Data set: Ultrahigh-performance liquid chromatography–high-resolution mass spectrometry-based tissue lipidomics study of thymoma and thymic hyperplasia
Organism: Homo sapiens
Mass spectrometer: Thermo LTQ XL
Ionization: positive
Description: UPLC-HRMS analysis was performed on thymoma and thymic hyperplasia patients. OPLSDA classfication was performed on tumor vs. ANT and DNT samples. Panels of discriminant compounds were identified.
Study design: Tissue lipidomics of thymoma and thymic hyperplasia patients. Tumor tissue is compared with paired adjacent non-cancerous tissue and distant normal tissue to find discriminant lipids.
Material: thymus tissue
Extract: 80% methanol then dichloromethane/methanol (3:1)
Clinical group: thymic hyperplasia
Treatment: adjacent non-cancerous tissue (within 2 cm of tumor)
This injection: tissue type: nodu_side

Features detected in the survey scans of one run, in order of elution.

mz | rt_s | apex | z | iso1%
805.694 | 178 | 5.9e3 | 1 | 55
339.334 | 178 | 5.7e3 | - | -
169.172 | 178 | 5.6e3 | - | -
794.895 | 178 | 4.5e3 | - | -
1163.889 | 178 | 4.2e3 | - | -
502.314 | 178 | 4.0e3 | - | -
1034.989 | 178 | 3.8e3 | 1 | 77
1001.912 | 178 | 3.6e3 | - | -
777.699 | 179 | 4.4e4 | 1 | 51
649.659 | 179 | 2.7e4 | 1 | 40
494.301 | 179 | 1.4e4 | 1 | 24
925.620 | 179 | 1.3e4 | 1 | 76
897.626 | 179 | 1.2e4 | 1 | 60
339.353 | 179 | 1.1e4 | - | -
105.042 | 179 | 9.5e3 | - | -
466.306 | 179 | 8.8e3 | - | -
273.493 | 179 | 8.7e3 | - | -
485.457 | 179 | 4.6e3 | - | -
552.480 | 179 | 4.2e3 | - | -
676.846 | 179 | 3.5e3 | - | -
198.731 | 179 | 3.5e3 | - | -
522.295 | 179 | 3.3e3 | - | -
121.122 | 180 | 5.6e4 | - | -
763.646 | 180 | 1.8e4 | 1 | 36
675.748 | 180 | 1.1e4 | 1 | 51
283.741 | 180 | 1.0e4 | - | -
610.269 | 180 | 6.0e3 | - | -
427.355 | 180 | 4.8e3 | - | -
355.379 | 180 | 4.3e3 | - | -
589.291 | 180 | 3.8e3 | - | -
675.625 | 181 | 1.5e4 | - | -
196.843 | 181 | 1.1e4 | - | -
338.363 | 181 | 9.5e3 | - | -
560.293 | 181 | 7.1e3 | 1 | 25
198.724 | 181 | 5.4e3 | - | -
794.880 | 181 | 5.0e3 | - | -
303.292 | 181 | 3.6e3 | - | -
446.374 | 181 | 5.1e3 | - | -
132.101 | 183 | 6.3e4 | - | -
514.366 | 183 | 3.5e4 | 1 | 22
